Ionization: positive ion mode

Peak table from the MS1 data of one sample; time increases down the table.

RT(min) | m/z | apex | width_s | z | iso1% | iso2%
0.07 | 186.959 | 3.6e1 | 3 | - | - | -
0.14 | 114.074 | 1.1e1 | 3 | - | - | -
0.16 | 186.955 | 3.6e1 | 4 | - | - | -
0.16 | 135.945 | 1.9e1 | 14 | - | - | -
0.19 | 186.961 | 4.1e1 | 8 | - | - | -
0.19 | 241.882 | 2.3e1 | 9 | - | - | -
0.19 | 112.956 | 1.9e1 | 12 | - | - | -
0.20 | 142.964 | 1.4e1 | 8 | - | - | -
0.20 | 115.967 | 1.3e1 | 3 | - | - | -
0.24 | 118.943 | 1.7e1 | 12 | - | - | -
0.27 | 118.939 | 1.7e1 | 6 | - | - | -
0.28 | 186.957 | 3.3e1 | 5 | - | - | -
0.33 | 145.957 | 1.2e1 | 5 | - | - | -
0.40 | 130.967 | 5.6e1 | 27 | - | - | -
0.40 | 114.967 | 1.8e1 | 5 | - | - | -
0.40 | 159.967 | 1.1e1 | 5 | - | - | -
0.43 | 118.943 | 1.8e1 | 13 | - | - | -
0.48 | 145.929 | 3.5e1 | 3 | - | - | -
0.49 | 130.969 | 4.4e1 | 4 | - | - | -
0.52 | 258.894 | 1.8e1 | 5 | - | - | -
0.52 | 113.966 | 5.9e1 | 5 | - | - | -
0.52 | 143.961 | 3.2e1 | 8 | - | - | -
0.52 | 145.933 | 3.2e1 | 4 | - | - | -
0.53 | 186.955 | 3.0e1 | 13 | - | - | -
0.53 | 159.961 | 1.4e1 | 8 | - | - | -
0.57 | 130.969 | 5.2e1 | 8 | - | - | -
0.57 | 241.889 | 1.2e1 | 5 | - | - | -
0.58 | 149.950 | 1.2e1 | 3 | - | - | -
0.66 | 112.113 | 1.3e1 | 3 | - | - | -
0.69 | 105.003 | 3.6e1 | 5 | - | - | -
0.70 | 496.905 | 5.5e1 | 4 | - | - | -
0.70 | 556.860 | 5.3e1 | 4 | - | - | -
0.70 | 185.959 | 4.4e1 | 4 | - | - | -
0.70 | 786.799 | 3.3e1 | 2 | 1 | 67 | -
0.70 | 868.826 | 2.6e1 | 4 | - | - | -
0.70 | 153.033 | 2.4e1 | 5 | - | - | -
0.70 | 872.781 | 2.3e1 | 3 | - | - | -
0.70 | 425.950 | 1.8e1 | 4 | - | - | -
0.70 | 102.023 | 1.2e1 | 4 | - | - | -
0.71 | 674.817 | 7.1e1 | 3 | - | - | -
0.71 | 296.940 | 6.5e1 | 4 | - | - | -
0.71 | 613.870 | 6.3e1 | 3 | - | - | -
0.71 | 701.780 | 6.2e1 | 3 | - | - | -
0.71 | 256.941 | 5.8e1 | 3 | - | - | -
0.71 | 557.858 | 5.5e1 | 3 | - | - | -
0.71 | 110.264 | 5.3e1 | 4 | - | - | -
0.71 | 614.864 | 4.9e1 | 4 | - | - | -
0.71 | 129.031 | 4.6e1 | 5 | - | - | -
0.71 | 610.887 | 4.4e1 | 4 | - | - | -
0.71 | 785.807 | 4.4e1 | 3 | - | - | -
0.71 | 615.865 | 4.3e1 | 3 | - | - | -
0.71 | 298.942 | 3.3e1 | 4 | - | - | -
0.71 | 869.825 | 2.9e1 | 3 | - | - | -
0.71 | 783.811 | 2.5e1 | 4 | - | - | -
0.71 | 110.309 | 2.3e1 | 3 | - | - | -
0.71 | 655.848 | 1.6e1 | 3 | - | - | -
0.71 | 105.968 | 1.2e1 | 3 | - | - | -
0.72 | 528.877 | 6.2e1 | 3 | - | - | -
0.72 | 117.947 | 5.2e1 | 4 | - | - | -
0.72 | 132.999 | 4.8e1 | 4 | - | - | -
0.72 | 529.866 | 4.3e1 | 4 | - | - | -
0.72 | 443.877 | 4.3e1 | 3 | - | - | -
0.72 | 123.042 | 4.0e1 | 4 | - | - | -
0.72 | 116.988 | 3.4e1 | 4 | - | - | -
0.72 | 271.947 | 3.1e1 | 3 | - | - | -
0.72 | 156.015 | 3.0e1 | 3 | - | - | -
0.72 | 583.889 | 3.0e1 | 4 | - | - | -
0.72 | 101.030 | 1.3e1 | 4 | - | - | -
0.73 | 100.025 | 4.8e1 | 5 | - | - | -
0.73 | 442.882 | 4.1e1 | 3 | - | - | -
0.73 | 152.037 | 3.0e1 | 4 | - | - | -
0.74 | 141.962 | 6.4e1 | 3 | - | - | -
0.74 | 224.906 | 2.4e1 | 3 | - | - | -
0.74 | 218.985 | 2.0e1 | 4 | - | - | -
0.78 | 864.589 | 7.0e1 | 3 | - | - | -
0.78 | 426.823 | 5.6e1 | 4 | - | - | -
0.79 | 1127.420 | 5.1e1 | 3 | - | - | -
0.79 | 872.552 | 4.8e1 | 2 | - | - | -
0.79 | 922.528 | 4.8e1 | 3 | - | - | -
0.79 | 1374.350 | 4.6e1 | 3 | - | - | -
0.79 | 1232.369 | 3.7e1 | 2 | - | - | -
0.81 | 196.869 | 6.6e1 | 3 | - | - | -
0.83 | 582.680 | 6.5e1 | 2 | - | - | -
0.83 | 116.035 | 3.7e1 | 2 | - | - | -
0.85 | 510.787 | 2.7e1 | 3 | - | - | -
0.85 | 294.133 | 2.0e1 | 2 | - | - | -
0.87 | 177.064 | 6.7e1 | 4 | - | - | -
0.89 | 249.039 | 5.0e1 | 3 | - | - | -
0.89 | 159.050 | 4.7e1 | 3 | - | - | -
0.90 | 120.071 | 3.3e1 | 3 | - | - | -
0.90 | 166.914 | 2.0e1 | 2 | - | - | -
0.90 | 442.960 | 1.7e1 | 3 | - | - | -
0.94 | 696.213 | 6.9e1 | 3 | 2 | 59 | -
0.94 | 558.085 | 6.5e1 | 4 | - | - | -
0.94 | 712.695 | 4.5e1 | 4 | - | - | -
0.95 | 109.028 | 5.3e1 | 3 | - | - | -
0.95 | 112.052 | 4.7e1 | 2 | - | - | -
0.95 | 189.038 | 4.0e1 | 4 | - | - | -
0.95 | 115.038 | 3.8e1 | 4 | - | - | -
0.95 | 204.087 | 3.8e1 | 4 | - | - | -
0.95 | 157.010 | 3.5e1 | 6 | - | - | -
0.95 | 1081.253 | 2.6e1 | 3 | - | - | -
0.95 | 120.067 | 1.8e1 | 4 | - | - | -
0.96 | 1032.295 | 6.1e1 | 3 | - | - | -
0.96 | 577.112 | 3.4e1 | 5 | - | - | -
0.96 | 631.141 | 2.5e1 | 3 | - | - | -
0.96 | 784.205 | 2.4e1 | 4 | - | - | -
0.96 | 837.127 | 7.0e1 | 3 | - | - | -
0.96 | 134.043 | 5.5e1 | 4 | - | - | -
0.96 | 776.117 | 4.9e1 | 6 | - | - | -
0.96 | 354.100 | 3.3e1 | 3 | - | - | -
0.96 | 370.081 | 2.7e1 | 3 | - | - | -
0.97 | 805.179 | 4.5e1 | 5 | - | - | -
0.97 | 836.126 | 3.7e1 | 4 | - | - | -
0.97 | 433.020 | 2.3e1 | 3 | - | - | -
0.97 | 482.032 | 1.5e1 | 3 | - | - | -
0.98 | 503.215 | 4.7e1 | 3 | - | - | -
0.98 | 149.064 | 1.4e1 | 5 | - | - | -
0.99 | 275.994 | 5.0e1 | 8 | - | - | -
1.00 | 463.057 | 2.5e1 | 4 | - | - | -
1.01 | 463.069 | 3.6e1 | 4 | - | - | -
1.01 | 174.890 | 2.0e1 | 7 | - | - | -
1.01 | 495.008 | 4.4e1 | 9 | - | - | -
1.06 | 157.013 | 2.9e1 | 12 | - | - | -
1.07 | 141.960 | 2.2e1 | 6 | - | - | -
1.07 | 397.023 | 2.0e1 | 3 | - | - | -
1.07 | 115.037 | 1.8e1 | 8 | - | - | -
1.07 | 129.018 | 1.3e1 | 6 | - | - | -
1.09 | 368.996 | 1.3e1 | 7 | - | - | -
1.09 | 530.069 | 1.1e1 | 5 | - | - | -
1.10 | 543.123 | 3.7e1 | 6 | - | - | -
1.10 | 138.057 | 1.6e1 | 3 | - | - | -
1.10 | 101.024 | 1.2e1 | 9 | - | - | -
1.11 | 365.106 | 3.3e1 | 6 | - | - | -
1.11 | 229.975 | 1.8e1 | 6 | - | - | -
1.11 | 139.037 | 1.5e1 | 5 | - | - | -
1.12 | 102.054 | 1.4e1 | 6 | - | - | -
1.12 | 334.973 | 2.4e1 | 4 | - | - | -
1.13 | 277.030 | 5.9e1 | 9 | - | - | -
1.13 | 460.215 | 1.4e1 | 4 | - | - | -
1.15 | 141.959 | 3.0e1 | 3 | - | - | -
1.15 | 128.949 | 1.9e1 | 6 | - | - | -
1.16 | 130.968 | 1.5e1 | 5 | - | - | -
1.17 | 148.060 | 5.2e1 | 9 | - | - | -
1.17 | 276.122 | 4.8e1 | 5 | - | - | -
1.17 | 363.001 | 3.8e1 | 6 | - | - | -
1.17 | 147.078 | 3.1e1 | 3 | - | - | -
1.17 | 219.094 | 1.1e1 | 8 | - | - | -
1.18 | 143.031 | 1.3e1 | 5 | - | - | -
1.18 | 148.064 | 4.6e1 | 8 | - | - | -
1.18 | 202.952 | 1.3e1 | 3 | - | - | -
1.20 | 275.994 | 4.5e1 | 6 | - | - | -
1.20 | 365.099 | 2.3e1 | 4 | - | - | -
1.20 | 114.971 | 1.2e1 | 6 | - | - | -
1.22 | 128.953 | 3.0e1 | 5 | - | - | -
1.23 | 277.103 | 3.6e1 | 4 | - | - | -
1.23 | 143.960 | 1.6e1 | 6 | - | - | -
1.23 | 260.965 | 1.1e1 | 4 | - | - | -
1.25 | 152.056 | 4.4e1 | 6 | - | - | -
1.25 | 113.962 | 2.0e1 | 3 | - | - | -
1.26 | 129.022 | 1.4e1 | 5 | - | - | -
1.27 | 460.199 | 4.3e1 | 3 | - | - | -
1.28 | 128.958 | 2.7e1 | 3 | - | - | -
1.28 | 406.993 | 1.1e1 | 4 | - | - | -
1.29 | 386.025 | 3.3e1 | 4 | - | - | -
1.29 | 189.039 | 2.0e1 | 5 | - | - | -
1.30 | 136.061 | 6.6e1 | 3 | - | - | -
1.31 | 147.076 | 2.5e1 | 8 | - | - | -
1.31 | 365.104 | 2.4e1 | 8 | - | - | -
1.33 | 643.156 | 1.3e1 | 3 | - | - | -
1.34 | 113.966 | 2.5e1 | 9 | - | - | -
1.34 | 125.024 | 2.8e1 | 3 | - | - | -
1.34 | 141.020 | 2.7e1 | 6 | - | - | -
1.34 | 130.966 | 2.7e1 | 9 | - | - | -
1.34 | 114.972 | 1.7e1 | 7 | - | - | -
1.34 | 127.039 | 1.2e1 | 4 | - | - | -
1.35 | 462.981 | 2.0e1 | 4 | - | - | -
1.36 | 143.032 | 3.6e1 | 3 | - | - | -
1.36 | 128.953 | 2.5e1 | 8 | - | - | -
1.37 | 465.981 | 3.3e1 | 3 | - | - | -
1.37 | 373.951 | 1.6e1 | 6 | - | - | -
1.38 | 322.580 | 1.4e1 | 4 | - | - | -
1.39 | 158.962 | 3.4e1 | 18 | - | - | -
1.39 | 302.961 | 2.2e1 | 4 | - | - | -
1.39 | 145.013 | 1.2e1 | 5 | - | - | -
1.39 | 114.074 | 1.2e1 | 6 | - | - | -
1.40 | 209.026 | 1.5e1 | 4 | - | - | -
1.40 | 101.020 | 1.2e1 | 3 | - | - | -
1.41 | 104.051 | 3.7e1 | 4 | - | - | -
1.41 | 246.986 | 2.9e1 | 6 | - | - | -
1.42 | 104.054 | 3.3e1 | 4 | - | - | -
1.42 | 191.018 | 3.0e1 | 6 | - | - | -
1.42 | 104.110 | 2.8e1 | 5 | - | - | -
1.43 | 348.074 | 4.6e1 | 4 | - | - | -
1.43 | 125.021 | 2.3e1 | 4 | - | - | -
1.44 | 453.968 | 2.8e1 | 3 | - | - | -
1.44 | 283.960 | 1.6e1 | 4 | - | - | -
1.45 | 643.154 | 1.4e1 | 3 | - | - | -
1.45 | 463.980 | 1.7e1 | 3 | - | - | -
1.46 | 447.964 | 1.6e1 | 4 | - | - | -
1.47 | 461.977 | 5.3e1 | 2 | - | - | -
1.47 | 228.054 | 3.6e1 | 4 | - | - | -
1.47 | 320.149 | 3.3e1 | 4 | - | - | -
1.47 | 289.978 | 2.0e1 | 7 | - | - | -
1.47 | 118.086 | 1.4e1 | 6 | - | - | -
1.48 | 452.990 | 4.1e1 | 6 | - | - | -
1.48 | 203.054 | 1.1e1 | 7 | - | - | -
1.49 | 125.025 | 7.0e1 | 5 | - | - | -
1.49 | 643.175 | 3.1e1 | 5 | - | - | -
1.49 | 323.084 | 2.7e1 | 3 | - | - | -
1.49 | 436.981 | 2.2e1 | 3 | - | - | -
1.49 | 123.005 | 2.0e1 | 5 | - | - | -
1.50 | 409.019 | 3.9e1 | 4 | - | - | -
1.50 | 682.914 | 3.8e1 | 4 | - | - | -
1.50 | 193.036 | 3.8e1 | 4 | - | - | -
1.50 | 435.975 | 3.5e1 | 3 | - | - | -
1.50 | 683.920 | 3.4e1 | 4 | - | - | -
1.50 | 277.033 | 2.7e1 | 5 | - | - | -
1.50 | 363.546 | 2.5e1 | 3 | - | - | -
1.50 | 187.110 | 2.1e1 | 4 | - | - | -
1.51 | 248.032 | 4.5e1 | 3 | - | - | -
1.51 | 187.104 | 3.3e1 | 4 | - | - | -
1.51 | 140.008 | 2.9e1 | 4 | - | - | -
1.51 | 408.018 | 2.2e1 | 4 | - | - | -
1.51 | 130.049 | 5.1e1 | 6 | - | - | -
1.51 | 278.571 | 3.4e1 | 5 | - | - | -
1.51 | 287.979 | 2.6e1 | 7 | - | - | -
1.51 | 381.073 | 1.8e1 | 5 | - | - | -
1.54 | 128.947 | 2.2e1 | 2 | - | - | -
1.54 | 451.985 | 2.1e1 | 4 | - | - | -
1.55 | 256.132 | 3.8e1 | 4 | - | - | -
1.55 | 346.121 | 2.2e1 | 4 | - | - | -
1.58 | 275.987 | 1.6e1 | 4 | - | - | -
1.59 | 130.051 | 5.9e1 | 5 | - | - | -
1.59 | 141.959 | 5.3e1 | 4 | - | - | -
1.59 | 130.967 | 3.5e1 | 5 | - | - | -
1.60 | 170.081 | 3.1e1 | 5 | - | - | -
1.60 | 229.156 | 2.2e1 | 3 | - | - | -
1.60 | 186.958 | 1.6e1 | 6 | - | - | -
1.60 | 206.013 | 1.1e1 | 4 | - | - | -
1.61 | 143.959 | 2.3e1 | 3 | - | - | -
1.62 | 228.964 | 6.1e1 | 5 | - | - | -
1.63 | 326.974 | 1.7e1 | 4 | - | - | -
1.65 | 139.006 | 2.9e1 | 5 | - | - | -
1.65 | 114.973 | 1.4e1 | 10 | - | - | -
1.66 | 385.092 | 1.7e1 | 2 | - | - | -
1.67 | 128.957 | 4.0e1 | 4 | - | - | -
1.67 | 514.116 | 2.1e1 | 5 | - | - | -
1.70 | 141.960 | 6.3e1 | 14 | - | - | -
1.70 | 127.037 | 1.8e1 | 7 | - | - | -
1.70 | 117.939 | 1.6e1 | 3 | - | - | -
1.70 | 229.159 | 1.5e1 | 3 | - | - | -
1.71 | 121.066 | 2.7e1 | 7 | - | - | -
1.74 | 143.957 | 2.8e1 | 13 | - | - | -
1.74 | 163.094 | 1.3e1 | 7 | - | - | -
1.75 | 129.017 | 1.6e1 | 5 | - | - | -
1.75 | 305.965 | 1.3e1 | 4 | - | - | -
1.76 | 127.038 | 1.2e1 | 4 | - | - | -
1.77 | 112.958 | 1.2e1 | 4 | - | - | -
1.79 | 128.952 | 3.5e1 | 8 | - | - | -
1.80 | 278.568 | 3.1e1 | 4 | - | - | -
1.80 | 323.581 | 1.2e1 | 5 | - | - | -
1.81 | 130.051 | 6.6e1 | 7 | - | - | -
1.81 | 538.132 | 3.1e1 | 6 | - | - | -
1.81 | 182.970 | 1.2e1 | 5 | - | - | -
1.82 | 130.047 | 5.5e1 | 4 | - | - | -
1.82 | 696.080 | 2.7e1 | 4 | - | - | -
1.82 | 114.971 | 1.5e1 | 8 | - | - | -
1.82 | 292.014 | 1.4e1 | 4 | - | - | -
1.84 | 229.155 | 5.7e1 | 4 | - | - | -
1.84 | 117.937 | 1.4e1 | 4 | - | - | -
1.87 | 666.069 | 4.6e1 | 4 | - | - | -
1.87 | 159.022 | 1.9e1 | 4 | - | - | -
1.88 | 119.048 | 6.8e1 | 3 | - | - | -
1.88 | 130.052 | 5.5e1 | 4 | - | - | -
1.88 | 409.087 | 2.2e1 | 5 | - | - | -
1.88 | 199.944 | 1.8e1 | 3 | - | - | -
1.88 | 514.121 | 1.7e1 | 4 | - | - | -
1.88 | 242.561 | 1.6e1 | 3 | - | - | -
1.89 | 152.057 | 7.0e1 | 3 | - | - | -
1.89 | 241.158 | 3.7e1 | 4 | - | - | -
1.89 | 298.563 | 3.2e1 | 4 | - | - | -
1.89 | 213.978 | 3.0e1 | 4 | - | - | -
1.89 | 287.974 | 1.6e1 | 5 | - | - | -
1.89 | 539.116 | 1.1e1 | 4 | - | - | -
1.89 | 189.957 | 6.9e1 | 4 | - | - | -
1.89 | 217.956 | 4.6e1 | 4 | - | - | -
1.90 | 247.131 | 3.5e1 | 3 | - | - | -
1.90 | 115.966 | 1.4e1 | 5 | - | - | -
1.92 | 170.041 | 5.2e1 | 4 | - | - | -
1.93 | 159.027 | 2.2e1 | 3 | - | - | -
1.93 | 186.952 | 2.2e1 | 7 | - | - | -
1.94 | 241.152 | 3.8e1 | 4 | - | - | -
1.95 | 143.964 | 1.2e1 | 7 | - | - | -
1.96 | 133.105 | 6.2e1 | 3 | - | - | -
1.98 | 247.124 | 3.4e1 | 3 | - | - | -
1.98 | 121.066 | 3.0e1 | 3 | - | - | -
2.00 | 112.954 | 1.3e1 | 3 | - | - | -
2.00 | 111.021 | 1.4e1 | 4 | - | - | -
2.02 | 141.962 | 5.9e1 | 4 | - | - | -
2.03 | 288.205 | 2.0e1 | 2 | - | - | -
2.04 | 116.071 | 2.4e1 | 3 | - | - | -
2.05 | 186.076 | 1.2e1 | 4 | - | - | -
2.08 | 239.103 | 2.5e1 | 3 | - | - | -
2.10 | 128.952 | 5.4e1 | 9 | - | - | -
2.10 | 114.968 | 1.7e1 | 4 | - | - | -
2.10 | 114.069 | 1.4e1 | 4 | - | - | -
2.11 | 141.959 | 6.4e1 | 12 | - | - | -
2.11 | 186.961 | 3.7e1 | 7 | - | - | -
2.11 | 153.011 | 1.3e1 | 3 | - | - | -
2.12 | 171.029 | 1.8e1 | 3 | - | - | -
2.14 | 166.085 | 1.3e1 | 4 | - | - | -
2.14 | 111.019 | 1.1e1 | 6 | - | - | -
2.16 | 385.017 | 1.4e1 | 5 | - | - | -
2.17 | 478.112 | 4.7e1 | 3 | - | - | -
2.17 | 115.965 | 1.6e1 | 8 | - | - | -
2.19 | 114.972 | 1.7e1 | 12 | - | - | -
2.19 | 574.133 | 1.5e1 | 3 | - | - | -
2.23 | 269.117 | 2.1e1 | 3 | - | - | -
2.23 | 111.016 | 1.8e1 | 12 | - | - | -
2.26 | 113.965 | 6.2e1 | 16 | - | - | -
2.27 | 203.136 | 5.5e1 | 3 | - | - | -
2.28 | 120.082 | 1.5e1 | 5 | - | - | -
2.31 | 145.934 | 2.3e1 | 6 | - | - | -
2.32 | 189.120 | 5.0e1 | 2 | - | - | -
2.34 | 112.954 | 1.5e1 | 4 | - | - | -
2.35 | 283.137 | 2.6e1 | 4 | - | - | -
2.38 | 113.962 | 5.8e1 | 5 | - | - | -
2.38 | 179.052 | 1.9e1 | 5 | - | - | -
2.38 | 314.187 | 1.2e1 | 4 | - | - | -
2.38 | 128.953 | 5.6e1 | 9 | - | - | -
2.38 | 217.155 | 3.8e1 | 2 | - | - | -
2.38 | 166.083 | 1.8e1 | 5 | - | - | -
2.39 | 130.968 | 6.8e1 | 35 | - | - | -
2.39 | 186.955 | 3.7e1 | 18 | - | - | -
2.40 | 100.507 | 1.2e1 | 10 | - | - | -
2.42 | 111.020 | 1.9e1 | 4 | - | - | -
2.42 | 179.046 | 1.2e1 | 5 | - | - | -
2.43 | 121.084 | 1.3e1 | 3 | - | - | -
2.44 | 179.053 | 1.3e1 | 3 | - | - | -
2.46 | 117.938 | 1.4e1 | 5 | - | - | -
2.47 | 454.192 | 3.7e1 | 6 | - | - | -
2.47 | 215.134 | 1.9e1 | 11 | - | - | -
2.49 | 111.017 | 2.7e1 | 10 | - | - | -
2.49 | 112.957 | 1.5e1 | 11 | - | - | -
2.51 | 111.021 | 2.0e1 | 6 | - | - | -
2.54 | 143.960 | 1.6e1 | 12 | - | - | -
2.55 | 534.223 | 1.9e1 | 3 | - | - | -
2.55 | 117.934 | 1.3e1 | 10 | - | - | -
2.59 | 137.059 | 5.0e1 | 4 | - | - | -
2.60 | 158.005 | 1.1e1 | 8 | - | - | -
2.60 | 311.128 | 3.8e1 | 5 | - | - | -
2.60 | 434.161 | 3.8e1 | 5 | - | - | -
2.60 | 338.099 | 3.3e1 | 7 | - | - | -
2.60 | 145.927 | 1.7e1 | 4 | - | - | -
2.60 | 114.077 | 1.1e1 | 4 | - | - | -
2.61 | 368.098 | 6.8e1 | 3 | - | - | -
2.61 | 156.964 | 1.2e1 | 7 | - | - | -
2.63 | 141.959 | 5.2e1 | 38 | - | - | -
2.63 | 114.970 | 1.7e1 | 12 | - | - | -
2.63 | 115.967 | 1.7e1 | 6 | - | - | -
2.66 | 195.121 | 2.9e1 | 6 | - | - | -
2.66 | 137.023 | 2.0e1 | 4 | - | - | -
2.66 | 483.178 | 1.4e1 | 4 | - | - | -
2.66 | 249.121 | 1.9e1 | 3 | - | - | -
2.68 | 159.965 | 1.1e1 | 7 | - | - | -
2.69 | 171.994 | 1.4e1 | 6 | - | - | -
2.71 | 233.153 | 1.2e1 | 3 | - | - | -
2.71 | 308.092 | 6.9e1 | 2 | - | - | -
2.71 | 221.123 | 5.3e1 | 3 | - | - | -
2.71 | 422.157 | 3.9e1 | 2 | - | - | -
2.72 | 128.951 | 5.8e1 | 28 | - | - | -
2.72 | 143.961 | 1.4e1 | 4 | - | - | -
2.73 | 281.144 | 1.8e1 | 4 | - | - | -
2.74 | 112.960 | 1.8e1 | 3 | - | - | -
2.78 | 159.028 | 3.6e1 | 2 | - | - | -
2.78 | 260.163 | 2.3e1 | 3 | - | - | -
2.78 | 274.177 | 1.6e1 | 4 | - | - | -
2.78 | 145.929 | 1.6e1 | 10 | - | - | -
2.78 | 115.967 | 1.3e1 | 7 | - | - | -
2.79 | 260.157 | 2.6e1 | 3 | - | - | -
2.79 | 158.078 | 1.8e1 | 4 | - | - | -
2.80 | 330.997 | 2.6e1 | 4 | - | - | -
2.81 | 186.954 | 3.3e1 | 7 | - | - | -
2.87 | 301.124 | 1.7e1 | 3 | - | - | -
2.89 | 130.965 | 6.4e1 | 17 | - | - | -
2.91 | 363.160 | 1.9e1 | 4 | - | - | -
2.92 | 117.943 | 1.6e1 | 5 | - | - | -
2.92 | 114.973 | 1.6e1 | 3 | - | - | -
2.93 | 243.134 | 3.4e1 | 3 | 1 | 18 | -
2.93 | 115.967 | 1.5e1 | 15 | - | - | -
2.93 | 319.138 | 5.0e1 | 5 | - | - | -
2.97 | 100.510 | 1.4e1 | 5 | 1 | 15 | -
2.98 | 235.060 | 1.5e1 | 3 | - | - | -
2.99 | 130.968 | 6.6e1 | 10 | - | - | -
3.01 | 112.959 | 1.7e1 | 7 | - | - | -
3.01 | 114.969 | 1.5e1 | 6 | - | - | -
3.02 | 145.929 | 1.9e1 | 4 | - | - | -
3.02 | 117.940 | 1.1e1 | 6 | - | - | -
3.06 | 156.967 | 1.1e1 | 6 | - | - | -
